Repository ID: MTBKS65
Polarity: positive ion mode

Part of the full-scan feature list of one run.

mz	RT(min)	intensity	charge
376.028	6.27	2.7e4	-
556.167	6.27	2.6e4	-
249.205	6.27	1.6e4	-
475.176	6.29	2.9e4	-
222.097	6.29	2.8e4	-
377.041	6.32	3.0e4	-
365.105	6.36	2.0e4	-
157.097	6.39	3.7e4	-
494.147	6.39	3.4e4	-
618.211	6.39	3.4e4	-
494.138	6.39	3.3e4	-
723.162	6.39	3.2e4	-
723.181	6.41	3.5e4	-
707.221	6.41	3.3e4	-
462.181	6.41	3.0e4	-
702.252	6.44	3.0e4	-
1174.406	6.44	2.8e4	-
489.177	6.44	2.8e4	-
441.100	6.44	2.6e4	-
276.122	6.44	1.8e4	-
864.318	6.47	3.4e4	-
684.254	6.47	3.3e4	-
1495.753	6.47	3.1e4	-
1178.385	6.47	2.3e4	-
223.554	6.47	2.2e4	-
195.087	6.47	1.7e4	-
380.023	6.49	1.8e4	-
489.186	6.52	2.9e4	-
365.105	6.52	2.4e4	-
1044.313	6.52	1.8e4	-
180.073	6.52	1.5e4	-
1140.654	6.55	3.2e4	-
383.077	6.55	2.3e4	-
302.027	6.55	2.3e4	-
266.232	6.55	2.1e4	-
411.124	6.55	2.0e4	-
379.038	6.59	3.5e4	-
415.101	6.59	3.5e4	-
623.189	6.59	1.3e4	-
377.032	6.62	8.9e3	-
188.017	6.65	1.2e4	-
266.232	6.67	3.5e4	-
249.206	6.67	2.6e4	-
610.274	6.70	1.6e4	-
263.015	6.72	3.3e4	-
236.184	6.72	2.6e4	-
1141.657	6.72	1.3e4	-
811.375	6.72	9.8e3	-
263.011	6.75	2.4e4	-
235.182	6.75	1.9e4	-
609.301	6.75	1.3e4	-
810.398	6.78	3.5e4	1
811.918	6.78	2.0e4	-
242.083	6.78	1.5e4	-
376.090	6.78	1.5e4	-
225.060	6.78	1.4e4	-
610.296	6.78	8.5e3	-
611.287	6.82	2.8e4	-
810.875	6.82	1.9e4	-
188.019	6.82	1.1e4	-
189.018	6.82	6.9e3	-
360.149	7.05	2.7e4	-
1140.654	7.08	2.3e4	-
147.076	7.08	2.2e4	-
376.042	7.14	3.2e4	-
147.076	7.14	2.8e4	-
612.207	7.17	2.2e4	-
223.556	7.17	1.4e4	-
410.037	7.19	2.1e4	-
266.232	7.22	3.3e4	-
249.206	7.22	2.3e4	-
380.022	7.30	1.4e4	-
539.616	7.34	2.0e4	-
410.037	7.34	1.9e4	-
494.153	7.34	1.2e4	-
377.032	7.36	9.6e3	-
249.206	7.43	2.1e4	-
610.273	7.46	2.1e4	-
359.752	7.46	1.8e4	-
610.210	7.46	1.5e4	-
381.035	7.51	1.5e4	-
378.043	7.51	1.5e4	-
549.074	7.51	1.2e4	-
381.079	7.51	1.1e4	-
610.297	7.51	8.1e3	-
405.209	7.51	6.9e3	-
150.058	7.54	2.1e4	-
1495.752	7.54	1.9e4	-
469.353	7.54	1.4e4	-
236.184	7.63	3.4e4	-
539.625	7.63	2.0e4	-
381.035	7.63	1.9e4	-
188.019	7.63	1.3e4	-
198.097	7.63	1.1e4	-
294.264	7.63	9.6e3	-
611.286	7.66	3.2e4	-
1123.678	7.66	1.2e4	-
405.196	7.66	1.1e4	-
811.919	7.69	2.5e4	-
304.634	7.69	1.4e4	-
641.271	7.69	1.1e4	-
1102.622	7.69	1.0e4	-
540.946	7.73	2.6e4	-
210.060	7.73	1.6e4	-
189.015	7.73	1.0e4	-
242.087	7.73	9.8e3	-
189.018	7.73	8.3e3	-
381.035	7.76	2.1e4	-
195.087	7.76	1.8e4	-
269.814	7.76	1.6e4	-
236.184	7.79	3.5e4	-
378.039	7.79	2.3e4	-
188.017	7.79	1.4e4	-
810.436	7.79	1.2e4	2
143.118	7.79	8.7e3	-
210.061	7.82	2.9e4	-
426.009	7.82	2.2e4	-
818.412	7.82	1.3e4	-
304.640	7.82	1.0e4	-
811.402	7.85	2.3e4	-
906.428	7.85	1.0e4	-
391.284	7.88	1.1e4	-
607.080	7.91	9.4e3	-
1119.647	7.91	8.0e3	-
230.990	7.95	1.9e4	-
329.006	7.95	1.5e4	-
427.005	7.95	7.3e3	-
1101.735	7.95	6.0e3	-
437.972	7.98	2.8e4	-
1101.619	7.98	1.3e4	-
427.017	8.04	2.3e4	-
619.043	8.04	1.6e4	-
618.035	8.04	1.3e4	-
539.618	8.07	1.5e4	-
329.006	8.10	1.1e4	-
249.206	8.13	2.3e4	-
438.980	8.13	2.2e4	-
195.087	8.13	1.8e4	-
324.207	8.17	1.0e4	-
143.118	8.17	9.2e3	-
437.972	8.20	3.6e4	-
906.929	8.20	1.1e4	-
539.606	8.23	1.2e4	-
379.038	8.26	3.6e4	-
249.206	8.26	2.1e4	-
269.814	8.26	1.2e4	-
551.351	8.29	1.7e4	-
391.284	8.32	1.4e4	-
359.754	8.32	1.2e4	-
380.037	8.32	1.1e4	-
189.017	8.32	8.8e3	-
266.232	8.35	3.6e4	-
540.946	8.35	2.3e4	-
215.850	8.35	1.4e4	-
359.747	8.35	1.3e4	-
269.810	8.35	1.1e4	-
309.997	8.35	1.1e4	-
612.289	8.35	5.9e3	-
610.305	8.35	5.7e3	-
366.285	8.40	9.5e3	-
195.087	8.46	1.7e4	-
906.427	8.46	1.2e4	-
188.019	8.46	1.1e4	-
304.636	8.46	7.6e3	-
618.037	8.46	6.9e3	-
159.113	8.49	3.2e4	-
310.113	8.49	1.1e4	-
811.903	8.49	7.0e3	-
329.006	8.52	1.4e4	-
382.029	8.55	1.4e4	-
236.184	8.58	3.1e4	-
539.628	8.58	1.5e4	-
308.091	8.63	2.1e4	-
1102.622	8.66	9.9e3	-
266.228	8.73	6.9e3	-
223.548	8.73	6.4e3	-
188.019	8.76	1.3e4	-
143.118	8.76	8.5e3	-
266.232	8.79	3.6e4	-
223.553	8.79	8.3e3	-
1123.677	8.82	1.2e4	-
1139.652	8.82	6.7e3	-
381.035	8.87	1.9e4	-
308.091	8.90	2.5e4	-
195.087	8.90	1.9e4	-
215.849	8.90	1.2e4	-
810.937	8.90	9.6e3	-
1119.648	8.90	8.1e3	-
198.185	8.93	9.4e3	-
308.084	8.93	9.4e3	-
188.019	8.97	1.1e4	-
324.207	8.97	1.0e4	-
380.036	8.97	8.5e3	-
329.006	9.00	1.5e4	-
1124.680	9.03	9.2e3	-
236.184	9.06	2.9e4	-
171.076	9.06	1.3e4	-
811.903	9.06	1.1e4	-
381.035	9.11	1.5e4	-
551.852	9.14	1.4e4	-
469.353	9.17	1.9e4	-
391.284	9.17	1.2e4	-
405.197	9.17	8.5e3	-
380.041	9.17	5.7e3	-
811.918	9.20	2.4e4	-
259.092	9.20	1.6e4	-
294.264	9.20	1.1e4	-
210.061	9.20	1.1e4	-
171.076	9.23	2.9e4	-
259.092	9.23	2.0e4	-
539.636	9.23	1.0e4	-
171.113	9.26	1.4e4	-
195.087	9.30	1.8e4	-
269.811	9.30	1.4e4	-
1230.772	9.34	1.2e4	-
304.636	9.37	9.2e3	-
539.619	9.41	1.4e4	-
818.412	9.41	1.3e4	-
308.000	9.41	1.0e4	-
171.077	9.44	2.0e4	-
380.038	9.44	7.7e3	-
117.590	9.47	7.2e3	-
359.745	9.50	1.3e4	-
610.210	9.50	1.0e4	-
224.185	9.53	1.4e4	-
195.087	9.53	1.2e4	-
1102.620	9.58	7.4e3	-
223.552	9.61	1.1e4	-
1146.752	9.64	1.7e4	-
612.208	9.64	1.6e4	-
811.905	9.64	1.2e4	-
266.232	9.68	3.6e4	-
236.184	9.68	2.9e4	-
249.206	9.68	1.7e4	-
1124.677	9.68	5.6e3	-
381.035	9.71	1.5e4	-
469.353	9.74	2.5e4	-
470.357	9.74	1.5e4	-
539.625	9.74	1.4e4	-
812.419	9.74	9.9e3	-
1119.649	9.74	8.9e3	-
189.018	9.82	5.8e3	-
391.284	9.85	1.2e4	-
380.042	9.85	5.4e3	-
382.029	9.88	1.2e4	-
609.244	9.88	7.0e3	-
249.206	9.91	1.4e4	-
625.275	9.91	1.3e4	-
198.185	9.91	8.2e3	-
469.353	9.98	1.9e4	-
405.448	9.98	5.7e3	-
818.912	10.01	1.0e4	-
1139.650	10.01	8.9e3	-
235.182	10.06	1.8e4	-
1495.768	10.06	1.7e4	-
188.019	10.06	1.1e4	-
1123.675	10.06	1.0e4	-
380.037	10.06	8.4e3	-
610.295	10.06	7.0e3	-
811.441	10.06	5.1e3	-
266.232	10.09	2.8e4	-
195.087	10.12	1.7e4	-
551.350	10.15	2.2e4	-
223.547	10.15	7.2e3	-
171.076	10.18	1.6e4	-
294.264	10.21	8.8e3	-
438.968	10.23	1.1e4	-
631.007	10.28	3.3e4	-
210.058	10.28	2.8e4	-
210.062	10.28	1.9e4	-
322.076	10.28	1.8e4	-
143.118	10.28	1.2e4	-
402.084	10.28	1.1e4	-
230.990	10.28	1.1e4	-
601.046	10.30	1.9e4	-
329.006	10.30	1.6e4	-
437.960	10.30	1.6e4	-
1103.701	10.33	2.4e4	-
381.035	10.33	1.4e4	-
380.038	10.33	8.7e3	-
906.428	10.35	2.2e4	2
230.990	10.35	1.1e4	-
437.980	10.35	8.7e3	-
143.118	10.38	1.0e4	-
195.087	10.41	1.8e4	-
551.852	10.41	1.5e4	-
382.029	10.41	1.4e4	-
641.270	10.41	1.1e4	-
540.612	10.44	2.9e4	3
329.006	10.44	2.2e4	-
409.008	10.44	7.6e3	-
359.750	10.47	1.0e4	-
1102.621	10.47	1.0e4	-
469.352	10.52	1.4e4	-
198.186	10.52	8.2e3	-
551.351	10.55	2.0e4	-
391.284	10.55	1.2e4	-
818.913	10.55	8.8e3	-
811.902	10.55	7.2e3	-
266.228	10.55	6.6e3	-
249.206	10.58	1.9e4	-
309.997	10.58	9.2e3	-
195.087	10.63	1.6e4	-
269.810	10.63	1.1e4	-
304.636	10.63	6.2e3	-
381.035	10.67	1.8e4	-
405.447	10.70	7.2e3	-
236.184	10.73	3.0e4	-
332.131	10.76	1.4e4	-
332.126	10.76	1.3e4	-
188.019	10.76	1.1e4	-
198.185	10.76	9.6e3	-
811.875	10.79	7.1e3	-
189.016	10.82	6.7e3	-
259.091	10.87	3.2e4	-
266.232	10.87	3.1e4	-
259.088	10.87	2.5e4	-
380.038	10.87	8.0e3	-
312.027	10.90	1.5e4	-
171.074	10.90	1.4e4	-
189.017	10.90	7.4e3	-
379.029	10.90	7.1e3	-
1123.676	10.93	1.5e4	1
195.087	10.93	1.5e4	-
1147.755	10.93	1.2e4	-
143.118	10.93	1.1e4	-
236.184	10.96	2.6e4	-
249.206	10.96	2.2e4	-
469.353	10.96	2.1e4	-
818.412	10.96	1.6e4	2
811.918	11.03	2.7e4	-
1146.753	11.03	1.5e4	-
539.618	11.03	1.3e4	-
810.937	11.03	9.4e3	-
117.589	11.03	5.3e3	-
182.081	11.06	1.1e4	-
195.087	11.11	1.9e4	-
198.185	11.14	1.1e4	-
223.107	11.14	1.0e4	-
266.232	11.17	3.1e4	-
380.022	11.17	1.6e4	-
224.185	11.17	1.2e4	-
324.207	11.17	1.2e4	-
224.011	11.17	1.1e4	-
307.081	11.20	2.9e4	2
307.584	11.20	1.5e4	-
182.081	11.20	1.4e4	-
470.356	11.20	1.3e4	-
308.269	11.20	1.1e4	-
168.015	11.20	9.7e3	-
307.077	11.23	1.8e4	-
334.149	11.23	1.5e4	-
143.118	11.23	8.5e3	-
1119.645	11.27	9.7e3	-
307.086	11.27	7.0e3	-
559.364	11.27	5.6e3	-
224.185	11.30	1.3e4	-
304.645	11.30	6.3e3	-
540.945	11.35	2.4e4	-
539.621	11.35	1.5e4	-
235.183	11.35	7.4e3	-
266.228	11.38	4.6e3	-
249.206	11.44	1.8e4	-
223.551	11.44	6.9e3	-
540.611	11.47	3.6e4	-
610.295	11.47	1.0e4	-
195.087	11.51	1.9e4	-
268.061	11.51	9.2e3	-
223.107	11.54	1.5e4	-
541.281	11.54	1.5e4	-
188.020	11.54	9.1e3	-
182.081	11.61	1.9e4	-
132.102	11.61	1.5e4	-
753.065	11.61	1.3e4	-
143.118	11.61	1.2e4	-
223.548	11.61	1.2e4	-
818.911	11.61	9.2e3	-
294.254	11.65	9.0e3	-
236.184	11.67	2.9e4	-
380.300	11.67	1.6e4	-
173.126	11.70	1.9e4	-
379.029	11.70	6.9e3	-
551.351	11.85	1.9e4	-
304.641	11.85	1.4e4	-
195.087	11.85	1.3e4	-
304.636	11.85	1.2e4	-
391.284	11.85	9.6e3	-
324.207	11.85	9.5e3	-
810.937	11.85	7.0e3	-
266.232	11.89	2.8e4	-
378.043	11.89	1.1e4	-
540.946	11.92	2.6e4	-
1147.755	11.92	1.5e4	-
294.264	11.92	8.5e3	-
1146.752	11.95	1.3e4	-
224.012	11.95	8.7e3	-
328.125	11.99	3.3e4	-
811.401	11.99	1.8e4	-
811.375	12.03	2.0e4	-
188.018	12.03	1.5e4	-
